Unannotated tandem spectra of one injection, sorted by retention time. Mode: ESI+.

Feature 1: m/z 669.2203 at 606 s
181.0259;167,
189.0309;19,
195.0410;20,
227.0479;24,
241.0623;13,
245.0936;67,
257.0570;15,
283.1090;102,
297.1236;11,
313.1199;271,
339.1705;28,
353.1855;20,
369.1825;1000,
383.1988;32,
501.1427;28,
557.2061;470,
613.2683;865

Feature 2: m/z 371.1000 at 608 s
91.0569;13,
149.0447;63,
223.0618;11,
266.9987;564,
268.9783;39,
281.0508;115,
285.0093;1000,
299.0616;59,
339.0388;42,
355.0694;835

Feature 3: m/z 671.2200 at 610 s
229.2583;23,
283.2460;21,
331.7946;22,
351.1527;20,
370.4101;38,
371.1181;47,
439.2812;30,
449.0879;35,
481.2513;30,
535.1758;64,
536.0388;35,
541.2481;84,
559.2926;85,
583.6937;72,
586.0114;123,
609.3534;30,
610.0212;23,
614.2350;242,
615.1984;1000,
625.2020;21,
627.6091;37,
653.4453;73

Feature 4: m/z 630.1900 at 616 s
207.0089;69,
222.9451;564,
224.0552;106,
225.0938;151,
226.1292;58,
355.1407;75,
355.9860;104,
356.9786;170,
371.1441;546,
372.1363;398,
373.0805;1000,
389.1799;100,
395.2059;44,
423.3470;48,
445.0565;213,
447.0014;484,
481.3083;52,
585.7203;47,
594.3737;93,
595.1093;397,
612.4182;75,
613.2183;170

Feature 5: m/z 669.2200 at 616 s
96.8905;25,
99.0243;24,
164.1121;26,
178.8346;23,
181.0259;178,
227.0462;35,
245.0930;61,
283.1088;125,
295.8492;24,
313.1197;312,
369.1822;1000,
383.1969;27,
392.9896;30,
415.7594;31,
557.2053;523,
574.0082;26,
588.4797;24,
613.2678;889

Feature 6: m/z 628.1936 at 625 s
102.0911;994,
133.0861;902,
182.1858;504,
185.0463;473,
223.9950;498,
323.2125;481,
328.8349;647,
358.4438;1000,
372.9425;484,
395.0512;448,
425.7623;455,
554.0603;420

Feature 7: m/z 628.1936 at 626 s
222.9608;403,
244.1333;162,
300.8878;107,
309.1566;177,
355.0017;226,
371.0247;1000,
385.0884;106,
415.2562;254,
445.1559;231,
502.7323;125,
542.4994;166,
543.2805;106,
567.2714;233,
568.3302;115,
569.3751;169,
570.2944;136,
571.2965;115,
593.1793;271,
609.4297;344,
610.4020;699,
611.4230;464,
619.9250;108

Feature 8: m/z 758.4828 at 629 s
281.0710;186,
321.2211;53,
429.1365;109,
436.4234;52,
503.1420;159,
504.1710;69,
539.3950;52,
568.4188;64,
586.5515;75,
598.7780;53,
635.8733;143,
646.4599;125,
697.9569;51,
698.7909;110,
699.6802;1000,
701.0632;273,
702.4246;723,
722.3011;92,
726.6089;65,
739.8196;120,
740.7903;297,
741.7030;97

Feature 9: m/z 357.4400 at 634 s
356.2906;13,
356.3516;27,
356.4330;121,
357.1468;95,
357.3009;17,
357.3519;10,
357.4391;1000

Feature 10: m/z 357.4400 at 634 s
180.9626;242,
199.1883;150,
209.1514;187,
227.1931;222,
269.1458;425,
283.1878;518,
285.2632;169,
310.8844;174,
315.0748;186,
321.9353;152,
339.3429;1000

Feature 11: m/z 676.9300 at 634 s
356.4334;23,
357.4391;1000,
375.4493;284,
376.4554;275

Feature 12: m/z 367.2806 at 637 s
123.1115;99,
137.1293;65,
139.1285;71,
150.9626;48,
165.0975;53,
181.1335;66,
205.1880;51,
219.2151;50,
237.1206;57,
251.2077;63,
279.0875;72,
293.1252;58,
305.2857;148,
307.2800;299,
309.2081;99,
311.2027;88,
321.3217;127,
322.3901;93,
331.3291;148,
332.3702;74,
349.2102;1000,
350.1499;103

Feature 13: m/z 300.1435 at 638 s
90.0369;77,
95.1041;152,
106.1090;77,
107.0752;117,
113.9725;160,
123.0197;78,
167.9799;348,
174.1593;243,
181.1683;196,
186.1565;263,
197.1761;198,
198.2497;335,
209.0548;212,
222.0416;201,
225.2875;57,
226.2384;86,
240.1445;93,
249.1989;58,
256.0013;276,
265.1389;127,
282.2081;1000,
283.1660;987

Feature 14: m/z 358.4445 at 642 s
357.4391;254,
358.1496;28,
358.1849;11,
358.2926;5,
358.3128;8,
358.3519;9,
358.3745;5,
358.4449;1000

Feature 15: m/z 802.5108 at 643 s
483.1357;102,
518.2605;237,
519.0703;80,
546.6879;78,
583.1022;85,
636.2755;140,
659.8406;197,
713.5310;101,
714.5950;119,
717.1344;512,
718.1662;84,
720.4459;148,
742.4847;174,
743.3725;206,
744.5589;164,
745.4787;226,
766.1253;99,
767.0572;242,
783.6595;315,
784.4567;568,
785.4947;1000,
792.6784;109

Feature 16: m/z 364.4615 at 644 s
150.9155;45,
185.0422;81,
203.0528;217,
262.7835;44,
277.0743;53,
284.8700;1000,
303.2610;37,
311.3062;41

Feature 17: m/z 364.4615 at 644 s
123.1440;72,
127.0388;77,
184.9879;74,
251.0444;90,
253.3005;80,
272.2849;223,
277.2192;267,
281.2564;91,
284.8839;90,
290.3170;425,
304.2363;169,
305.2370;219,
306.2538;144,
307.0726;254,
308.1472;126,
318.2935;76,
323.2395;354,
329.2444;80,
337.0808;88,
345.3922;96,
346.2071;659,
347.2072;1000

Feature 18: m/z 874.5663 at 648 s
262.2392;140,
355.2418;141,
515.1309;232,
550.3541;144,
575.3107;245,
602.3538;139,
607.6298;180,
612.5704;143,
616.2009;183,
635.8008;265,
657.4507;211,
688.5013;241,
732.0946;256,
756.5630;176,
776.9809;146,
779.5590;143,
800.7051;203,
814.5186;380,
841.3513;225,
848.7905;178,
856.4832;1000,
857.5439;472

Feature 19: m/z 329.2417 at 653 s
101.1286;73,
123.0474;113,
137.0272;214,
138.0318;65,
155.0035;39,
181.0985;141,
183.0128;149,
186.1075;117,
197.0535;148,
237.2060;51,
238.0147;53,
239.2460;57,
251.2220;158,
253.0376;189,
255.1372;384,
268.2801;810,
269.2612;91,
271.2171;60,
273.2312;41,
283.2380;191,
311.2759;1000,
312.3415;628

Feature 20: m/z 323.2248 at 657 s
111.1258;61,
122.9842;128,
137.1212;69,
163.1020;68,
175.2142;52,
183.0950;55,
191.2425;79,
193.1371;111,
195.1919;59,
203.2248;64,
209.1729;261,
235.2198;82,
237.2763;51,
245.1858;56,
261.1921;80,
263.2767;327,
265.1647;184,
277.2137;164,
279.2088;65,
281.2600;70,
305.1398;1000,
306.2714;54

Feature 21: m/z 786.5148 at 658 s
311.3363;277,
350.2648;189,
468.0466;193,
502.2798;188,
533.2453;587,
556.4086;198,
568.3882;173,
693.4101;189,
701.3154;966,
702.2351;354,
703.4874;190,
704.8359;448,
705.4424;583,
726.2318;261,
728.2595;653,
729.4325;945,
730.4505;1000,
750.0453;179,
750.6494;357,
767.9371;686,
768.6495;954,
769.4553;660

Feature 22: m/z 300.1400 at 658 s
105.9550;35,
125.0979;173,
150.1035;224,
167.0011;206,
176.2187;123,
183.1213;125,
189.2232;98,
199.1648;248,
204.0414;53,
209.1167;176,
227.2048;42,
237.2914;209,
240.1745;722,
242.2676;229,
245.1152;389,
246.1862;103,
250.7967;120,
255.2767;368,
257.1785;68,
282.1921;1000,
283.2282;973

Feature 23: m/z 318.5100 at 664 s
89.1019;61,
90.1056;72,
96.1089;103,
97.0388;41,
107.0982;47,
111.1100;1000,
112.1302;85,
122.1508;106,
124.9454;69,
127.1141;520,
128.1285;46,
134.1788;37,
142.0534;44,
143.1850;119,
145.9834;34,
171.0928;53,
179.1910;70,
188.1982;52,
199.1509;36,
204.2482;40,
220.7489;81,
301.3027;141

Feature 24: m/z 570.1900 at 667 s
251.2705;13,
357.1593;11,
371.1055;105,
372.2106;76,
373.1307;212,
447.2313;10,
485.0463;20,
505.1895;38,
519.3288;10,
520.4104;158,
521.1285;1000,
551.5604;21,
552.3942;47,
553.4316;127

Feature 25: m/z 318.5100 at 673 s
110.0051;355,
111.0526;1000,
112.1187;88,
123.9938;166,
126.1251;78,
127.1118;620,
128.0893;151,
143.1853;137,
158.1367;79,
159.1931;332,
174.2112;100,
191.1785;638,
203.1711;115,
206.0562;72,
207.2163;345,
222.0177;94,
223.2734;259,
230.2727;72,
255.2332;104,
282.8716;102,
300.1778;178,
301.1484;161

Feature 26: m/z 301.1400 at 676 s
125.1180;15,
164.8419;27,
170.9720;15,
173.1159;21,
181.1222;12,
189.1169;22,
191.2196;33,
195.0609;9,
205.1280;11,
213.0500;16,
219.1119;18,
225.0975;11,
238.1942;11,
240.2151;636,
240.9754;46,
255.2773;14,
256.0876;13,
257.1808;22,
259.1516;15,
272.0280;9,
283.2616;115,
301.1355;1000

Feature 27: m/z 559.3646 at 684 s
333.0397;145,
371.1375;99,
412.4607;47,
423.1149;90,
429.2963;46,
447.1250;58,
453.5291;66,
459.3475;47,
474.0123;177,
499.2152;152,
500.0500;43,
501.2743;76,
503.1505;1000,
504.7449;48,
515.8989;65,
523.4157;78,
529.2474;67,
540.3773;88,
541.5416;353,
542.4554;480,
550.2308;166,
551.0261;51

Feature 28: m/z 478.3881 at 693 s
167.9546;93,
251.1478;115,
342.8676;259,
359.1389;109,
375.1732;99,
391.2813;546,
392.8929;206,
404.1069;146,
405.1417;92,
417.1574;86,
418.1417;241,
419.1102;247,
420.1343;196,
432.2657;141,
433.7266;101,
435.2227;78,
442.1480;90,
442.9423;94,
446.1336;159,
460.1597;1000,
461.2328;879,
469.3062;125

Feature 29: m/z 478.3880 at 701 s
180.8666;30,
212.1562;35,
212.9879;274,
265.1316;20,
279.1664;20,
342.3946;32,
391.1591;239,
393.0444;28,
393.8724;26,
404.1854;27,
405.1787;1000,
415.1634;103,
416.3947;23,
418.2061;47,
419.1754;100,
420.2001;44,
442.3210;48,
443.2237;35,
446.3102;23,
460.2183;210,
461.3356;142,
462.3939;25

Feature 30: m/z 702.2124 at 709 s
101.9167;34,
144.0179;33,
149.0450;111,
207.0317;40,
223.0636;244,
225.0429;97,
245.0983;34,
266.8802;42,
266.9990;118,
281.0514;267,
285.0101;207,
299.0616;146,
341.0175;323,
343.1269;45,
354.1376;32,
355.0699;1000,
359.0277;193,
371.1031;62,
401.2103;43,
429.0894;151,
527.0114;36,
569.1346;38

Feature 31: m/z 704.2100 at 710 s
222.9810;168,
225.0088;91,
280.9843;74,
296.9817;95,
314.9517;75,
355.0550;136,
355.9421;91,
356.9424;177,
371.0312;227,
372.0520;167,
373.0060;272,
428.9508;189,
430.0718;172,
431.0575;452,
445.0008;337,
446.0697;268,
447.0168;841,
521.0122;104,
653.0389;86,
667.7382;106,
669.0136;1000,
686.8088;103

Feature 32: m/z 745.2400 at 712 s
219.2435;248,
344.1435;77,
353.1741;173,
355.0201;118,
367.2674;161,
373.2484;111,
387.0014;178,
449.0868;180,
535.2087;152,
577.3325;123,
589.5385;198,
615.4351;146,
625.2906;167,
630.9170;101,
635.0765;109,
671.3214;267,
685.4372;214,
687.1183;127,
707.1741;171,
713.3566;99,
716.1694;103,
727.4590;1000

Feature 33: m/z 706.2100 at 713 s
209.0472;125,
222.9720;195,
283.0274;119,
356.0418;128,
357.0585;283,
358.1431;215,
371.9963;143,
372.9611;425,
374.0340;167,
375.0342;131,
431.0634;263,
432.1045;253,
433.0192;326,
445.1541;113,
446.0966;164,
447.1505;733,
448.2209;456,
449.0082;273,
654.8788;107,
669.7000;169,
670.5341;311,
671.1508;1000

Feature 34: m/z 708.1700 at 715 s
706.8104;5,
707.1678;858,
707.3524;5,
707.4238;5,
707.4637;5,
707.8722;6,
708.1688;1000

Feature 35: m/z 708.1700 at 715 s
375.0209;216,
376.0393;268,
377.1230;198,
432.9656;231,
435.0331;256,
447.9631;331,
547.3696;219,
662.8154;276,
673.0427;1000,
689.8318;309

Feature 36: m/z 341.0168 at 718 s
81.0249;119,
94.9562;150,
103.1196;64,
109.0740;86,
111.0182;50,
121.1634;38,
123.0413;132,
137.0475;50,
165.0780;53,
193.1200;87,
208.9902;127,
239.2718;38,
249.2358;136,
253.1585;75,
267.1644;314,
281.1282;166,
285.2711;370,
322.2101;89,
323.2107;416,
324.9135;1000,
325.9917;760,
326.9491;68

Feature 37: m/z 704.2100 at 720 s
206.9717;98,
223.0530;188,
223.9948;70,
225.0102;150,
281.0476;71,
297.0630;90,
298.9714;177,
355.1213;150,
356.0563;102,
357.0710;258,
371.1093;394,
372.1082;203,
373.0430;231,
429.0310;199,
430.1045;296,
431.0695;577,
445.1656;466,
446.0930;191,
447.0877;862,
652.8425;212,
668.9940;1000,
686.3495;129

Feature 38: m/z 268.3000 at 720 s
97.0615;973,
98.0739;71,
107.9441;100,
111.1320;459,
112.1485;70,
123.1528;120,
125.1054;239,
139.0281;97,
156.1764;83,
176.1181;154,
176.8938;68,
187.0776;431,
211.1705;61,
223.1710;99,
226.2858;67,
227.1328;82,
232.2803;70,
233.1897;238,
241.2123;56,
250.2119;1000,
251.2258;300,
252.2118;66

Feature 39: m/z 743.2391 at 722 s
351.2397;161,
407.6927;150,
460.9591;225,
489.2535;182,
515.7767;157,
571.2982;192,
599.9104;341,
602.5327;153,
606.9775;257,
657.2391;177,
658.1389;550,
668.4079;152,
680.0966;284,
683.0311;349,
683.7239;158,
684.9553;222,
706.5942;198,
707.6268;177,
712.1401;154,
724.9033;369,
725.6949;1000,
731.9034;274

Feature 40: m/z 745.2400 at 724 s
197.9363;111,
419.3617;145,
461.1375;119,
467.3905;159,
491.2039;110,
551.6760;130,
568.4649;118,
573.4584;170,
585.2605;174,
609.3347;187,
626.9531;170,
660.0540;239,
671.4069;152,
675.4365;160,
682.6973;315,
685.4344;292,
689.3492;217,
709.5202;136,
713.1593;164,
727.3010;1000,
728.4935;494,
736.3249;211

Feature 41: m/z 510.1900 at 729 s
163.0617;11,
237.0792;1000,
238.0796;335,
239.0757;751,
311.1005;15,
313.0955;35,
461.1363;11

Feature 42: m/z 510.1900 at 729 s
236.9909;183,
237.9842;70,
238.9675;151,
312.9953;28,
450.2255;10,
459.0776;13,
460.1888;48,
461.0343;1000,
492.3021;15,
493.2816;28

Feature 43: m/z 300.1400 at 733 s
95.0944;67,
109.0643;55,
113.9891;79,
162.0842;52,
168.1199;62,
173.0033;26,
194.2475;33,
204.1279;15,
208.0527;24,
224.9190;74,
228.0088;25,
234.2157;29,
237.1099;38,
253.1051;106,
254.1733;96,
258.1994;35,
259.0643;103,
262.7648;42,
265.1126;89,
282.2220;738,
283.1310;1000,
283.9933;48

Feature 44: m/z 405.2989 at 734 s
85.0238;418,
99.0048;709,
113.0274;312,
126.9882;237,
141.0116;675,
148.9004;366,
166.9716;34,
246.9597;1000,
260.0597;33,
261.0544;272,
264.9823;467,
274.9790;359,
279.1675;59,
289.0664;489,
293.0771;89,
307.1027;342,
345.1006;40,
347.1290;31,
349.2056;26,
386.7180;36,
387.3569;172,
388.1542;41

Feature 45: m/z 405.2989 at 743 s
85.0947;352,
99.0662;742,
113.1026;77,
127.0555;75,
141.0178;754,
148.9490;499,
167.0633;29,
245.2592;43,
247.0574;1000,
247.8480;26,
261.2372;87,
265.1346;241,
275.2898;69,
289.1751;677,
307.1698;320,
345.2651;48,
347.2801;31,
349.3441;25,
363.3145;20,
369.3749;38,
387.2878;210,
388.2408;27

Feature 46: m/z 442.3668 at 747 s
107.9663;25,
156.9013;25,
174.1484;49,
215.0071;20,
222.8870;21,
266.9594;19,
285.3091;22,
322.8198;42,
334.3387;19,
357.1466;1000,
358.1493;112,
385.1790;56,
387.1119;36,
390.4307;20,
403.9795;25,
427.7440;19

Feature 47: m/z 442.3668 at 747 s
123.1582;38,
229.1997;33,
255.2020;34,
296.8025;36,
305.9899;31,
311.3217;37,
312.2115;72,
313.2246;94,
320.7736;28,
329.3190;51,
330.3642;34,
349.2183;26,
357.1173;1000,
358.1686;147,
368.3582;53,
369.2624;57,
384.3266;70,
385.2400;110,
401.1642;38,
407.3332;35,
424.2417;236,
425.2386;155

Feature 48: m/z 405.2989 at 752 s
85.0712;260,
99.0270;591,
113.1271;49,
127.1268;47,
141.0241;620,
148.9450;486,
195.1443;12,
247.0744;1000,
261.0280;110,
265.0966;80,
275.1564;97,
279.1147;17,
288.0027;69,
289.0812;720,
293.0582;15,
307.0951;121,
345.1678;17,
347.2548;16,
369.1972;20,
386.3664;14,
387.2701;92,
388.3270;17

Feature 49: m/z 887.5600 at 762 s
588.1804;138,
715.4483;16,
729.3349;10,
751.1531;15,
768.5866;11,
785.3850;1000,
801.3615;151,
802.4083;40,
803.1002;15,
827.3122;21,
828.3394;11,
829.3934;279,
843.2134;11,
851.7944;11,
869.6301;50,
870.4514;18,
873.8525;13

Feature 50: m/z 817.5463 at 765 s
219.1252;122,
371.2768;10,
459.3342;12,
470.0114;29,
481.2830;15,
497.3120;11,
526.2057;75,
576.2154;40,
631.7795;15,
632.3933;97,
682.2552;10,
686.5040;17,
688.2950;1000,
732.2715;18,
733.0417;17,
744.2271;465,
745.2120;25,
759.4171;12,
773.1369;12,
799.5020;59,
800.5660;231

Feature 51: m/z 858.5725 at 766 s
424.9755;158,
521.3669;164,
528.3994;217,
640.5605;198,
658.6560;175,
667.8877;205,
670.3826;195,
722.0147;186,
722.9825;223,
773.3779;614,
774.2827;195,
795.0420;249,
796.1179;171,
797.8400;401,
798.5485;309,
799.6138;313,
803.8446;193,
825.6777;193,
832.9380;192,
840.3553;1000,
841.4676;292,
850.0260;221

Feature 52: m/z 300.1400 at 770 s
97.0402;60,
110.1137;183,
114.1229;65,
122.0843;74,
122.9991;137,
123.9977;58,
137.0347;119,
170.1688;115,
176.0721;87,
198.8957;71,
200.0891;68,
205.1865;90,
222.0960;128,
226.1141;60,
227.0128;65,
240.0801;161,
241.8495;214,
243.1772;62,
244.2590;155,
282.2909;588,
283.2305;1000,
285.2421;66

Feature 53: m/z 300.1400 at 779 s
84.1188;103,
98.0848;135,
121.9871;153,
146.0941;63,
164.8784;80,
167.9886;93,
169.0405;68,
171.0866;85,
179.0815;177,
180.0388;71,
200.0767;232,
204.1099;104,
239.9986;438,
241.1768;92,
242.1306;143,
243.2415;116,
245.0186;272,
253.3164;99,
256.2450;131,
272.3044;89,
282.0911;727,
283.2451;1000

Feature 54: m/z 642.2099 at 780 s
143.9575;85,
145.1108;84,
158.1181;83,
194.9777;94,
237.0793;500,
266.9984;141,
281.0528;164,
285.0089;219,
341.0161;247,
355.0692;1000,
359.0262;175,
361.8746;78,
449.1780;80,
600.5851;94,
624.4421;124,
631.9941;95

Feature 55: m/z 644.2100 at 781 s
92.1065;231,
199.0991;255,
215.0009;286,
237.0762;568,
273.2956;304,
302.6698;266,
321.2097;287,
355.0683;707,
356.0679;381,
357.0650;1000,
460.7217;318,
556.5204;296,
618.1848;275,
639.5846;301,
640.1557;309

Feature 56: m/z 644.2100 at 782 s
222.9797;96,
224.9862;68,
355.0081;194,
356.0558;112,
356.9964;229,
371.0578;260,
372.0721;152,
373.0398;358,
445.1424;77,
446.2093;92,
447.0878;217,
459.2155;49,
559.0758;31,
579.0464;110,
593.4619;52,
594.5296;337,
595.1885;1000,
607.9453;28,
609.0523;196,
625.7804;31,
626.6202;95,
627.5118;92

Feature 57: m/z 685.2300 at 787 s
245.0203;49,
429.1206;73,
430.1004;86,
451.2497;53,
497.2146;92,
549.6806;59,
570.3509;172,
583.3160;95,
591.3530;161,
600.1270;211,
601.0704;108,
612.6619;88,
625.1639;146,
626.7512;105,
628.1324;338,
629.2589;1000,
649.5487;83,
660.6898;49,
667.3706;676,
668.4761;942,
670.4014;54,
676.4677;53

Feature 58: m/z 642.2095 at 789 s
108.0403;171,
168.8288;138,
237.0787;534,
255.2311;209,
269.7031;160,
281.0510;234,
317.7932;164,
352.9020;191,
355.0700;1000,
372.8563;154,
513.7224;206,
569.5268;157,
576.0699;173

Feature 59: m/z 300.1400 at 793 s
80.9729;52,
99.9834;46,
168.1537;345,
176.1173;50,
188.1819;47,
192.8162;184,
195.1045;81,
197.2489;33,
199.0704;52,
200.2268;99,
222.9723;111,
228.2336;39,
245.2969;112,
251.1027;76,
253.2221;42,
258.1304;58,
264.1569;165,
265.1825;59,
270.3041;170,
277.3158;75,
282.1630;256,
283.0904;1000

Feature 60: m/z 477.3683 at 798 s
122.9676;117,
151.0312;66,
255.0597;83,
321.2055;67,
329.1923;64,
349.1440;75,
356.8787;177,
389.2874;93,
391.9953;86,
392.9641;96,
403.0816;156,
415.2389;81,
417.0861;303,
418.1118;124,
419.2349;138,
420.1347;67,
421.2189;78,
433.2950;80,
435.3079;142,
441.2826;80,
459.2092;1000,
460.2674;705

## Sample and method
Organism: Homo sapiens
MS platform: LTQ Velos ETD
Sample: material: cerebrospinal fluid; method: LC-MS/MS lipidomics, positive mode; clinical group: undiagnosed disease patient or relative
Study: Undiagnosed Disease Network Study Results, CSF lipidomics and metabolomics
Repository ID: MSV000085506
